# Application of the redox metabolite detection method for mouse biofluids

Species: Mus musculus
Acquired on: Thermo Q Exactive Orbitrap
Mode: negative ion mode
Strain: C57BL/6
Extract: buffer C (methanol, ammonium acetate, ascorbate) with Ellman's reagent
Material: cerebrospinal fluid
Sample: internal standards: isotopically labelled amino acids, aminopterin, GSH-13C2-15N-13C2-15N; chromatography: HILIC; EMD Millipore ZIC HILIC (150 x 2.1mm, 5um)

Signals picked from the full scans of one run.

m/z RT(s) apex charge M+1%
277.997 216 7.0e5 - -
290.959 216 4.1e5 - -
396.937 216 3.5e5 - -
366.974 216 3.3e5 - -
291.952 218 4.3e5 - -
383.955 218 3.8e5 - -
394.762 219 3.5e5 - -
258.096 219 8.1e5 - -
618.961 219 3.5e5 - -
258.017 221 9.2e5 - -
395.999 221 8.3e5 - -
176.985 221 7.7e5 - -
257.944 221 6.6e5 - -
125.998 221 6.4e5 - -
261.992 222 5.4e5 - -
394.754 222 4.3e5 - -
201.998 224 6.7e5 - -
242.006 224 4.7e5 - -
259.967 225 1.1e6 - -
155.977 225 6.4e5 - -
382.952 227 9.6e5 - -
394.765 228 7.9e5 - -
262.979 228 7.7e5 - -
197.979 230 1.0e6 - -
395.052 230 6.2e5 - -
281.250 231 1.0e6 - -
258.474 234 2.0e5 - -
255.524 234 1.9e5 - -
235.978 234 1.2e6 - -
258.549 234 5.7e5 - -
262.978 237 9.7e5 - -
277.985 237 5.7e5 - -
261.507 238 1.0e6 - -
395.176 238 9.6e5 - -
416.950 240 7.2e5 - -
262.990 241 1.2e6 - -
395.176 243 8.6e5 - -
258.044 244 1.1e6 - -
201.006 249 1.2e6 - -
233.986 249 1.1e6 - -
227.000 250 1.2e6 - -
255.233 253 1.2e6 - -
395.995 253 1.1e6 - -
87.995 253 1.0e6 - -
91.773 254 1.0e6 - -
255.527 261 3.5e5 - -
258.548 263 3.9e5 - -
109.983 263 1.2e6 - -
108.995 263 1.1e6 - -
246.985 267 1.1e6 - -
395.008 269 1.1e6 - -
257.875 269 9.6e5 - -
261.990 269 9.4e5 - -
394.763 269 6.2e5 - -
395.176 269 5.6e5 - -
306.968 270 7.4e5 - -
262.977 270 6.2e5 - -
352.992 270 6.2e5 - -
395.054 270 3.5e5 - -
384.962 272 2.0e5 - -
257.956 272 1.1e6 - -
167.005 272 8.6e5 - -
80.965 272 4.6e5 - -
286.972 272 4.0e5 - -
339.201 272 3.0e5 - -
306.020 273 5.3e5 - -
372.958 273 2.2e5 - -
395.016 275 2.2e5 - -
227.202 276 6.7e5 - -
171.140 276 3.7e5 - -
351.013 276 3.1e5 - -
165.041 276 2.8e5 - -
283.265 278 4.5e5 - -
282.253 278 2.9e5 - -
147.030 278 2.8e5 - -
115.077 279 4.7e5 - -
110.025 279 2.9e5 - -
99.009 279 2.7e5 - -
154.994 279 2.4e5 - -
105.020 279 2.3e5 - -
257.934 279 2.3e5 - -
394.916 279 2.2e5 - -
343.968 279 2.2e5 - -
458.911 279 1.9e5 - -
229.011 279 1.4e5 - -
269.249 281 1.8e5 - -
244.008 281 1.6e5 - -
305.979 281 1.5e5 - -
395.024 282 2.2e5 - -
143.108 282 6.8e5 - -
121.030 282 4.4e5 - -
335.017 282 2.3e5 - -
168.082 282 1.7e5 - -
233.977 282 1.4e5 - -
297.153 282 1.4e5 - -
170.020 284 9.9e5 - -
200.011 284 4.5e5 - -
196.041 284 4.4e5 - -
214.010 284 2.0e5 - -
258.090 284 1.5e5 - -
230.019 285 2.5e5 - -
101.061 285 2.1e5 - -
235.171 285 1.2e5 - -
233.987 285 1.1e5 - -
307.004 285 1.1e5 - -
284.268 286 1.1e5 - -
199.018 287 9.6e5 - -
427.941 287 7.6e5 - -
277.996 287 6.7e5 - -
325.185 287 4.4e5 - -
228.951 287 3.6e5 - -
292.965 287 3.0e5 - -
246.019 287 2.3e5 - -
395.174 287 2.0e5 - -
277.018 287 1.9e5 - -
211.010 287 1.8e5 - -
233.155 287 1.6e5 - -
260.969 287 1.6e5 - -
157.012 287 1.5e5 - -
278.012 287 1.5e5 - -
140.991 287 1.5e5 - -
154.981 287 1.5e5 - -
267.233 287 1.2e5 - -
247.011 287 1.2e5 - -
345.001 287 1.1e5 - -
312.173 287 9.5e4 - -
95.980 288 2.7e5 - -
93.035 288 2.0e5 - -
246.024 288 1.9e5 - -
237.125 288 1.8e5 - -
233.977 288 1.8e5 - -
115.040 288 1.7e5 - -
726.998 289 7.7e5 - -
126.986 289 7.0e5 - -
217.021 289 6.6e5 - -
319.004 289 6.0e5 - -
199.171 289 5.5e5 - -
253.218 289 5.4e5 - -
199.023 289 3.0e5 - -
365.993 289 2.3e5 - -
228.001 289 2.3e5 - -
258.030 289 1.8e5 - -
84.331 289 1.2e5 - -
316.040 289 1.2e5 - -
228.018 291 9.8e5 - -
394.925 291 5.9e5 - -
258.008 291 3.9e5 - -
814.922 291 3.4e5 - -
293.177 291 2.2e5 - -
395.942 291 2.1e5 - -
82.996 291 2.0e5 - -
259.963 291 2.0e5 - -
87.996 291 1.7e5 - -
257.935 291 1.6e5 - -
258.044 291 1.5e5 - -
326.189 291 1.3e5 - -
264.161 291 1.1e5 - -
399.962 291 9.7e4 - -
395.016 292 4.7e5 - -
428.934 292 5.6e5 - -
395.009 292 4.9e5 - -
229.959 292 3.9e5 - -
123.995 292 3.9e5 - -
394.910 292 3.6e5 - -
201.022 292 3.5e5 - -
257.953 292 3.5e5 - -
111.995 292 3.3e5 - -
173.007 292 3.0e5 - -
458.911 292 2.6e5 - -
123.009 292 2.2e5 - -
154.997 292 2.2e5 - -
78.906 292 1.9e5 - -
261.990 292 1.8e5 - -
410.961 292 1.1e5 - -
365.978 292 8.7e4 - -
229.011 294 2.4e5 - -
164.072 294 2.4e5 - -
226.018 294 1.3e5 - -
261.508 295 1.0e5 - -
257.959 295 8.8e5 - -
174.099 295 8.4e5 - -
258.012 295 6.6e5 - -
395.024 295 5.5e5 - -
76.970 295 4.4e5 - -
111.020 295 3.1e5 - -
159.985 295 2.8e5 - -
350.965 295 1.8e5 - -
276.011 295 1.5e5 - -
584.979 295 9.5e4 - -
91.022 297 8.6e5 - -
84.332 297 1.2e5 - -
254.221 297 1.2e5 - -
384.976 298 1.9e5 - -
154.981 298 1.8e5 - -
144.031 298 1.6e5 - -
151.041 298 1.5e5 - -
106.996 300 7.5e5 - -
225.998 300 2.9e5 - -
335.018 300 2.4e5 - -
105.020 300 1.9e5 - -
205.975 300 1.8e5 - -
395.176 300 1.5e5 - -
297.154 300 1.5e5 - -
594.980 301 4.8e5 - -
279.234 301 3.0e5 - -
261.517 301 1.1e5 - -
394.932 301 8.3e5 - -
398.968 301 6.3e5 - -
151.981 301 5.3e5 - -
277.996 301 3.9e5 - -
165.020 301 2.3e5 - -
394.878 301 2.2e5 - -
661.123 301 2.0e5 - -
297.048 301 2.0e5 - -
593.983 301 1.9e5 - -
352.991 301 1.6e5 - -
395.047 301 1.6e5 - -
87.997 301 1.6e5 - -
101.025 301 1.5e5 - -
305.979 301 1.4e5 - -
179.996 301 1.4e5 - -
258.031 301 1.2e5 - -
410.961 301 1.1e5 - -
135.971 303 9.5e5 - -
256.237 303 3.6e5 - -
294.994 303 2.1e5 - -
214.010 303 1.9e5 - -
284.268 303 1.5e5 - -
316.041 303 1.3e5 - -
247.011 303 1.2e5 - -
228.205 303 1.2e5 - -
338.959 303 9.6e4 - -
278.983 303 9.3e4 - -
264.161 303 9.1e4 - -
249.150 303 7.2e4 - -
625.952 303 6.7e4 - -
267.234 303 6.6e4 - -
153.993 304 1.2e6 1 14
107.992 304 1.2e6 - -
154.963 304 8.4e5 - -
458.911 304 5.7e5 - -
261.997 304 5.2e5 - -
794.941 304 5.1e5 - -
126.969 304 3.4e5 - -
258.004 304 3.2e5 - -
112.987 304 3.1e5 - -
164.989 304 2.8e5 - -
395.017 304 2.8e5 - -
177.093 304 2.7e5 - -
258.008 304 2.7e5 - -
78.906 304 2.5e5 - -
103.040 304 2.4e5 - -
395.031 304 2.3e5 - -
396.935 304 2.2e5 - -
166.055 304 1.9e5 - -
229.999 304 1.9e5 - -
108.004 304 1.9e5 - -
154.994 304 1.7e5 - -
82.996 304 1.6e5 - -
153.989 304 1.6e5 - -
372.971 304 8.2e4 - -
99.009 306 2.0e5 - -
129.093 306 2.0e5 - -
226.019 306 1.5e5 - -
223.029 306 1.1e5 - -
383.049 306 8.5e4 - -
662.127 306 5.8e4 - -
273.000 307 7.8e4 - -
350.966 307 7.3e4 - -
262.984 307 9.7e4 - -
229.012 307 9.5e4 - -
307.005 308 1.4e5 - -
258.001 309 7.3e5 - -
154.964 309 6.2e5 - -
394.925 309 5.9e5 - -
395.025 309 4.5e5 - -
258.013 309 4.3e5 - -
306.969 309 2.9e5 - -
365.977 309 2.3e5 - -
292.966 309 2.1e5 - -
410.962 309 1.7e5 - -
199.023 309 1.7e5 - -
226.010 309 1.5e5 - -
229.976 309 1.4e5 - -
278.985 309 1.4e5 - -
422.999 309 1.3e5 - -
381.972 309 1.3e5 - -
472.944 309 1.3e5 - -
261.991 309 1.2e5 - -
84.333 309 1.1e5 - -
284.269 309 1.0e5 - -
150.003 309 9.8e4 - -
312.174 309 9.4e4 - -
814.925 310 2.9e5 - -
180.994 310 1.2e5 - -
395.171 310 7.3e4 - -
290.014 310 6.0e4 - -
588.991 311 1.0e5 - -
257.947 311 7.2e4 - -
261.151 312 1.2e5 - -
154.996 312 9.9e4 - -
721.162 312 8.2e4 - -
254.222 312 7.5e4 - -
271.036 312 5.4e4 - -
162.002 313 1.7e5 - -
212.985 313 9.4e4 - -
134.007 313 9.0e4 - -
212.018 313 8.7e4 - -
168.046 313 7.9e4 - -
198.986 313 7.8e4 - -
418.943 313 6.5e4 - -
137.036 313 6.1e4 - -
135.971 315 8.6e5 - -
311.169 315 3.7e5 - -
241.218 315 3.2e5 - -
728.001 315 1.5e5 - -
780.954 315 1.5e5 - -
96.978 315 1.3e5 - -
555.023 315 1.3e5 - -
625.953 315 1.0e5 - -
345.002 315 9.2e4 - -
78.906 315 8.7e4 - -
278.984 315 7.2e4 - -
553.006 315 6.9e4 - -
396.998 315 6.3e4 - -
91.022 316 9.3e5 - -
235.171 316 1.1e5 - -
239.060 316 1.0e5 - -
276.010 316 9.1e4 - -
73.030 316 8.0e4 - -
82.996 316 7.5e4 - -
394.894 316 6.6e4 - -
153.993 317 4.0e5 - -
157.087 317 9.3e4 - -
213.187 317 6.8e4 - -
278.013 317 6.5e4 - -
277.020 317 6.0e4 - -
395.031 317 5.8e4 - -
297.154 319 1.5e5 - -
185.112 319 1.4e5 - -
267.234 319 1.3e5 - -
171.103 319 1.3e5 - -
71.014 319 1.0e5 - -
229.011 319 8.0e4 - -
345.002 319 6.6e4 - -
258.091 319 6.5e4 - -
261.990 319 6.1e4 - -
309.175 319 6.0e4 - -
340.205 319 5.7e4 - -
147.030 320 8.5e5 - -
88.004 320 1.5e5 - -
226.019 320 1.2e5 - -
260.003 320 7.0e4 - -
242.222 320 5.5e4 - -
100.986 322 2.2e5 - -
110.025 322 2.1e5 - -
432.922 322 1.4e5 - -
326.189 322 1.2e5 - -
228.206 322 1.0e5 - -
689.157 322 8.5e4 - -
249.150 322 8.2e4 - -
115.004 322 7.5e4 - -
74.991 322 7.1e4 - -
235.122 322 6.9e4 - -
112.987 322 6.7e4 - -
153.993 323 3.0e5 - -
166.055 323 2.1e5 - -
129.056 323 1.2e5 - -
381.972 323 6.2e4 - -
157.124 325 7.3e5 - -
128.036 325 3.3e5 - -
168.082 325 1.5e5 - -
115.040 325 1.3e5 - -
257.960 325 1.1e5 - -
122.025 325 8.9e4 - -
114.020 325 7.4e4 - -
239.061 326 9.8e4 - -
145.051 326 5.7e4 - -
394.917 328 1.7e5 - -
196.985 328 1.4e5 - -
254.222 328 1.1e5 - -
71.014 328 9.0e4 - -
212.003 328 7.8e4 - -
395.032 328 7.4e4 - -
145.015 328 6.0e4 - -
347.027 328 5.6e4 - -
127.004 328 5.5e4 - -
157.124 329 6.6e5 - -
192.024 329 1.8e5 - -
229.959 329 1.4e5 - -
89.022 329 1.3e5 - -
193.072 329 8.1e4 - -
197.978 329 8.1e4 - -
350.010 329 5.9e4 - -
198.002 329 5.8e4 - -
295.886 329 5.4e4 - -
153.993 331 3.4e5 - -
87.046 331 2.0e5 - -
232.986 331 1.1e5 - -
177.980 331 8.8e4 - -
